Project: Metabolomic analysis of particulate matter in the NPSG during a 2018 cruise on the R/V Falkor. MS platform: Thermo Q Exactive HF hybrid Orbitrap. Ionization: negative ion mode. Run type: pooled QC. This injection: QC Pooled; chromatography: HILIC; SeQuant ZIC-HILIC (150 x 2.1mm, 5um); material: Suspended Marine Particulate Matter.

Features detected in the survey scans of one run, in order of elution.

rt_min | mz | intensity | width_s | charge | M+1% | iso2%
3.76 | 141.965 | 9.7e4 | 11 | - | - | -
3.76 | 124.998 | 9.1e4 | 10 | - | - | -
3.78 | 111.044 | 1.4e5 | 16 | - | - | -
3.78 | 60.974 | 1.1e5 | 5 | - | - | -
3.81 | 60.870 | 5.5e5 | 4 | - | - | -
3.81 | 244.906 | 8.1e4 | 5 | - | - | -
3.82 | 87.008 | 4.1e5 | 59 | - | - | -
3.82 | 119.034 | 1.5e5 | 49 | - | - | -
3.84 | 301.166 | 1.1e5 | 10 | - | - | -
3.85 | 61.009 | 2.0e5 | 68 | - | - | -
3.85 | 75.993 | 1.4e5 | 22 | - | - | -
3.85 | 185.118 | 1.0e5 | 29 | - | - | -
3.85 | 548.818 | 7.6e4 | 5 | - | - | -
3.87 | 219.124 | 1.8e5 | 51 | - | - | -
3.87 | 305.124 | 1.5e5 | 35 | - | - | -
3.87 | 345.156 | 1.3e5 | 29 | - | - | -
3.87 | 283.907 | 8.8e4 | 9 | - | - | -
3.88 | 227.092 | 1.4e5 | 56 | - | - | -
3.88 | 117.091 | 1.3e5 | 14 | - | - | -
3.88 | 217.072 | 8.8e4 | 5 | - | - | -
3.90 | 227.350 | 2.1e5 | 16 | - | - | -
3.90 | 199.133 | 1.0e5 | 22 | - | - | -
3.91 | 121.028 | 1.2e5 | 16 | - | - | -
3.91 | 546.825 | 1.1e5 | 10 | - | - | -
3.94 | 495.836 | 1.3e5 | 6 | - | - | -
3.94 | 239.140 | 1.0e5 | 7 | - | - | -
3.94 | 154.086 | 9.5e4 | 5 | - | - | -
3.96 | 65.013 | 6.2e5 | 5 | - | - | -
3.96 | 82.040 | 6.0e5 | 5 | - | - | -
3.96 | 92.024 | 5.0e5 | 6 | - | - | -
3.96 | 68.013 | 4.0e5 | 6 | - | - | -
3.96 | 93.000 | 3.1e5 | 13 | - | - | -
3.96 | 125.035 | 2.7e5 | 5 | - | - | -
3.96 | 60.016 | 1.0e5 | 9 | - | - | -
3.97 | 60.870 | 6.3e5 | 5 | - | - | -
3.97 | 206.937 | 1.3e5 | 17 | - | - | -
3.97 | 405.214 | 8.1e4 | 10 | - | - | -
3.99 | 227.354 | 1.7e5 | 5 | - | - | -
3.99 | 336.327 | 1.6e5 | 44 | - | - | -
3.99 | 117.055 | 1.3e5 | 21 | - | - | -
3.99 | 229.144 | 1.2e5 | 11 | - | - | -
3.99 | 128.034 | 9.5e4 | 16 | - | - | -
4.00 | 145.983 | 5.6e5 | 90 | - | - | -
4.00 | 140.977 | 4.5e5 | 25 | - | - | -
4.00 | 206.949 | 4.0e5 | 4 | - | - | -
4.00 | 82.953 | 3.3e5 | 7 | - | - | -
4.00 | 96.987 | 3.3e5 | 14 | - | - | -
4.00 | 204.913 | 2.2e5 | 14 | - | - | -
4.00 | 312.914 | 1.9e5 | 12 | - | - | -
4.00 | 182.955 | 1.8e5 | 27 | - | - | -
4.00 | 389.871 | 1.7e5 | 30 | - | - | -
4.00 | 103.039 | 1.5e5 | 42 | - | - | -
4.00 | 378.874 | 1.4e5 | 11 | - | - | -
4.00 | 89.023 | 1.2e5 | 15 | - | - | -
4.00 | 263.114 | 1.2e5 | 25 | - | - | -
4.02 | 61.027 | 2.8e5 | 14 | - | - | -
4.02 | 409.867 | 1.7e5 | 27 | - | - | -
4.02 | 249.098 | 1.2e5 | 15 | - | - | -
4.02 | 199.097 | 1.1e5 | 67 | - | - | -
4.05 | 60.979 | 1.9e5 | 11 | - | - | -
4.05 | 299.150 | 1.1e5 | 17 | - | - | -
4.08 | 61.017 | 6.2e5 | 12 | - | - | -
4.08 | 61.002 | 3.7e5 | 8 | - | - | -
4.08 | 101.023 | 1.6e5 | 16 | - | - | -
4.08 | 275.150 | 1.5e5 | 62 | - | - | -
4.08 | 243.087 | 1.1e5 | 18 | - | - | -
4.08 | 111.044 | 1.0e5 | 19 | - | - | -
4.10 | 363.167 | 9.5e4 | 15 | - | - | -
4.10 | 277.166 | 9.4e4 | 11 | - | - | -
4.11 | 114.935 | 6.5e5 | 41 | - | - | -
4.11 | 141.965 | 1.4e5 | 13 | - | - | -
4.11 | 245.139 | 1.2e5 | 50 | - | - | -
4.11 | 124.998 | 1.2e5 | 50 | - | - | -
4.11 | 78.918 | 1.1e5 | 11 | - | - | -
4.11 | 283.119 | 7.6e4 | 10 | - | - | -
4.13 | 227.353 | 1.5e5 | 7 | - | - | -
4.13 | 205.160 | 9.4e4 | 12 | - | - | -
4.14 | 162.067 | 1.4e5 | 12 | - | - | -
4.14 | 178.080 | 1.3e5 | 16 | - | - | -
4.14 | 389.182 | 1.1e5 | 8 | - | - | -
4.14 | 181.958 | 1.0e5 | 7 | - | - | -
4.14 | 515.831 | 9.4e4 | 13 | - | - | -
4.16 | 129.018 | 2.6e5 | 151 | - | - | -
4.16 | 60.957 | 2.4e5 | 19 | - | - | -
4.16 | 462.850 | 1.2e5 | 9 | - | - | -
4.16 | 331.140 | 1.2e5 | 9 | - | - | -
4.16 | 214.080 | 1.1e5 | 7 | - | - | -
4.16 | 151.039 | 9.6e4 | 9 | - | - | -
4.17 | 130.040 | 3.9e5 | 10 | - | - | -
4.17 | 356.885 | 1.8e5 | 67 | - | - | -
4.17 | 146.071 | 1.7e5 | 16 | - | - | -
4.17 | 272.922 | 1.1e5 | 10 | - | - | -
4.19 | 180.093 | 2.1e5 | 16 | - | - | -
4.19 | 548.818 | 9.7e4 | 10 | - | - | -
4.19 | 117.091 | 9.1e4 | 8 | - | - | -
4.20 | 233.103 | 2.5e5 | 35 | - | - | -
4.20 | 442.853 | 8.4e4 | 7 | - | - | -
4.22 | 92.024 | 6.3e5 | 4 | - | - | -
4.22 | 82.040 | 5.2e5 | 4 | - | - | -
4.22 | 65.013 | 5.1e5 | 4 | - | - | -
